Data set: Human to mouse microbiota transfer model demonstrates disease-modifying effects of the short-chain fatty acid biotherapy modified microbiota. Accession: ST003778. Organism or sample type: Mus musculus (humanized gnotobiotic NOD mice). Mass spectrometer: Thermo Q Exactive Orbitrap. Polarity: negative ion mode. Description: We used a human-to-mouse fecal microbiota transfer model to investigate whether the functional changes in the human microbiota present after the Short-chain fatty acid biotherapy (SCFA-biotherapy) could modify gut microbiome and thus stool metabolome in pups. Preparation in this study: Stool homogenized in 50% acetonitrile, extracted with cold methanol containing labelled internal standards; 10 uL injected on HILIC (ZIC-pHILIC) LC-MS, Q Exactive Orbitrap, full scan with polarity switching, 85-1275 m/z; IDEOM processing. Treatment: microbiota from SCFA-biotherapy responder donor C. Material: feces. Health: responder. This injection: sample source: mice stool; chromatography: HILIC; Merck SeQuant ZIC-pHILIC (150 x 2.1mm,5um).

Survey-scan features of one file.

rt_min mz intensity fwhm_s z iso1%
9.33 175.061 6.4e5 40 - -
9.33 195.077 5.8e5 22 - -
9.33 369.049 4.4e5 13 - -
9.33 112.040 3.8e5 31 - -
9.33 369.141 3.2e5 28 - -
9.33 267.135 2.9e5 26 - -
9.35 335.061 1.9e6 14 - -
9.35 223.064 1.0e6 24 - -
9.35 208.062 5.7e5 22 - -
9.35 503.163 4.0e5 7 - -
9.35 390.050 3.0e5 13 - -
9.35 332.097 2.7e5 27 - -
9.35 327.168 2.4e5 21 - -
9.36 273.061 1.6e6 20 - -
9.36 268.094 1.1e6 38 - -
9.36 173.093 3.6e5 29 - -
9.36 248.057 3.5e5 19 - -
9.36 282.062 2.7e5 26 - -
9.38 199.061 2.3e6 26 1 13
9.38 298.571 1.6e6 37 - -
9.38 150.056 6.4e5 36 - -
9.38 214.036 6.0e5 14 - -
9.38 116.072 5.4e5 28 - -
9.38 313.053 4.1e5 12 - -
9.38 407.112 3.2e5 27 - -
9.38 181.098 2.7e5 42 - -
9.38 181.018 2.4e5 6 - -
9.38 394.114 2.3e5 17 - -
9.39 174.077 1.1e6 77 - -
9.39 619.127 2.3e5 24 - -
9.41 225.040 4.5e5 15 - -
9.41 342.132 3.1e5 8 - -
9.41 316.034 3.0e5 11 - -
9.41 120.012 2.4e5 12 - -
9.42 332.077 1.6e6 16 - -
9.42 121.058 9.9e5 15 - -
9.42 308.086 9.1e5 16 - -
9.42 371.077 6.7e5 9 - -
9.42 399.082 6.3e5 21 2 52
9.42 453.101 5.4e5 18 - -
9.42 377.156 3.1e5 57 - -
9.44 227.023 4.2e5 16 - -
9.44 372.189 3.4e5 25 - -
9.44 154.014 3.2e5 18 - -
9.44 153.038 2.4e5 15 - -
9.45 213.051 2.4e6 18 1 9
9.45 121.029 1.3e6 15 - -
9.45 223.109 1.1e6 16 - -
9.45 267.047 9.3e5 16 - -
9.45 240.028 7.5e5 14 - -
9.45 563.312 2.8e5 7 - -
9.45 347.145 2.5e5 38 - -
9.47 276.074 2.3e6 18 1 13
9.47 126.020 1.5e6 16 - -
9.47 323.137 1.3e6 28 - -
9.47 204.051 1.2e6 23 - -
9.47 213.088 8.3e5 18 - -
9.47 123.045 7.1e5 19 - -
9.47 285.061 5.9e5 45 - -
9.47 275.075 5.3e5 47 - -
9.47 301.141 4.5e5 30 - -
9.47 333.080 3.4e5 18 - -
9.47 381.130 3.3e5 79 - -
9.47 123.056 3.3e5 28 - -
9.47 386.109 3.0e5 9 - -
9.47 246.143 2.9e5 63 - -
9.47 331.150 2.8e5 15 - -
9.47 264.088 2.8e5 11 - -
9.48 290.144 5.1e5 15 - -
9.48 100.053 3.4e5 49 - -
9.48 389.109 3.2e5 22 - -
9.48 313.115 2.7e5 17 - -
9.48 399.142 2.6e5 13 - -
9.48 392.146 2.6e5 33 - -
9.48 371.098 2.4e5 15 - -
9.50 246.098 1.5e6 32 - -
9.50 215.067 3.4e5 23 - -
9.50 357.144 2.8e5 29 - -
9.50 404.174 2.5e5 22 - -
9.51 499.167 8.0e5 23 1 29
9.51 221.046 7.4e5 13 - -
9.51 201.051 6.0e5 22 - -
9.51 135.045 3.9e5 21 - -
9.51 351.156 3.1e5 66 - -
9.51 109.029 2.4e5 15 - -
9.53 208.028 1.3e6 15 - -
9.53 185.057 1.1e6 22 - -
9.53 359.099 4.1e5 36 - -
9.53 353.171 3.3e5 20 - -
9.53 163.040 2.6e5 12 - -
9.53 248.078 2.4e5 5 - -
9.54 368.099 3.8e5 25 - -
9.54 110.025 3.7e5 15 - -
9.54 334.104 2.9e5 13 - -
9.56 183.066 2.3e6 17 - -
9.56 125.036 5.1e5 15 - -
9.56 161.065 3.3e5 29 - -
9.56 231.098 2.3e5 13 - -
9.57 403.172 1.5e6 30 - -
9.57 190.072 8.6e5 53 - -
9.57 306.101 6.9e5 14 1 31
9.57 198.023 6.0e5 15 - -
9.57 514.325 5.6e5 140 - -
9.57 262.112 5.0e5 15 - -
9.57 162.023 4.8e5 31 - -
9.57 341.134 4.2e5 34 - -
9.57 131.035 3.4e5 70 - -
9.57 229.098 3.4e5 20 - -
9.57 279.135 2.8e5 18 - -
9.57 313.092 2.4e5 13 - -
9.57 242.013 2.3e5 9 - -
9.59 164.058 2.1e6 15 - -
9.59 255.087 1.8e6 19 - -
9.59 209.055 1.0e6 15 - -
9.59 203.104 8.5e5 31 - -
9.59 356.147 7.6e5 45 - -
9.59 315.120 6.3e5 56 - -
9.59 357.120 6.1e5 17 - -
9.59 350.108 6.0e5 27 - -
9.59 276.050 5.1e5 25 - -
9.59 349.112 2.5e5 7 - -
9.60 278.070 1.1e6 24 - -
9.60 307.130 9.8e5 19 - -
9.60 273.088 5.9e5 14 - -
9.60 157.014 3.2e5 29 - -
9.60 336.131 3.1e5 31 - -
9.60 112.052 2.8e5 17 - -
9.60 300.108 2.4e5 27 - -
9.60 413.165 2.4e5 8 - -
9.60 479.287 2.4e5 13 - -
9.62 302.087 6.0e5 58 - -
9.62 233.012 5.0e5 12 - -
9.62 139.051 4.4e5 32 - -
9.62 487.305 2.9e5 99 - -
9.62 291.072 2.6e5 27 - -
9.62 311.125 2.5e5 6 - -
9.63 449.130 4.8e5 38 - -
9.63 266.067 4.3e5 27 - -
9.63 246.061 3.5e5 15 - -
9.63 181.572 2.9e5 13 - -
9.65 133.051 1.9e6 36 - -
9.65 175.025 1.2e6 16 - -
9.65 191.020 6.6e5 15 - -
9.65 206.013 5.0e5 20 - -
9.65 413.080 4.3e5 13 - -
9.65 428.179 2.9e5 72 - -
9.65 256.119 2.7e5 17 - -
9.65 180.981 2.6e5 20 - -
9.65 169.098 2.5e5 44 - -
9.65 342.627 2.5e5 18 - -
9.66 245.067 1.2e6 64 - -
9.66 191.002 1.0e6 15 - -
9.66 100.004 3.8e5 15 - -
9.66 238.108 2.7e5 20 - -
9.68 198.088 5.2e5 34 - -
9.68 261.098 3.1e5 55 - -
9.68 236.068 2.6e5 19 - -
9.68 390.131 2.4e5 21 - -
9.69 234.098 1.2e6 17 - -
9.69 236.057 8.2e5 18 - -
9.69 110.958 3.6e5 16 - -
9.69 339.131 3.3e5 25 - -
9.69 677.495 2.8e5 24 - -
9.71 89.024 1.4e6 9 - -
9.71 271.130 3.5e5 24 - -
9.71 358.198 3.0e5 17 - -
9.71 274.141 2.8e5 70 - -
9.73 245.093 1.9e6 16 - -
9.73 176.986 8.9e5 12 - -
9.73 204.031 4.0e5 22 - -
9.73 155.054 3.7e5 15 - -
9.74 342.167 7.4e5 49 - -
9.74 343.131 6.8e5 16 2 51
9.74 193.072 5.7e5 19 - -
9.76 216.051 2.0e6 19 1 9
9.76 568.138 9.2e5 35 1 28
9.76 206.103 7.5e5 22 - -
9.76 375.119 5.0e5 17 - -
9.76 193.017 4.8e5 41 - -
9.76 341.051 4.0e5 12 - -
9.76 383.157 3.4e5 37 - -
9.76 262.058 3.3e5 21 - -
9.76 201.088 2.4e5 18 - -
9.77 220.036 3.1e5 19 - -
9.77 139.040 2.5e5 4 - -
9.77 168.030 2.5e5 20 - -
9.77 397.125 2.4e5 15 - -
9.79 246.045 3.6e5 33 - -
9.79 342.079 2.4e5 15 - -
9.80 188.093 2.4e6 47 1 12
9.80 258.051 9.0e5 14 - -
9.80 254.103 6.5e5 18 - -
9.80 146.046 6.3e5 26 - -
9.80 220.064 6.0e5 17 - -
9.80 321.082 3.0e5 63 - -
9.82 216.060 4.6e5 22 - -
9.82 493.098 4.0e5 27 - -
9.82 170.046 4.0e5 42 - -
9.82 431.096 3.8e5 12 - -
9.82 186.041 3.8e5 51 - -
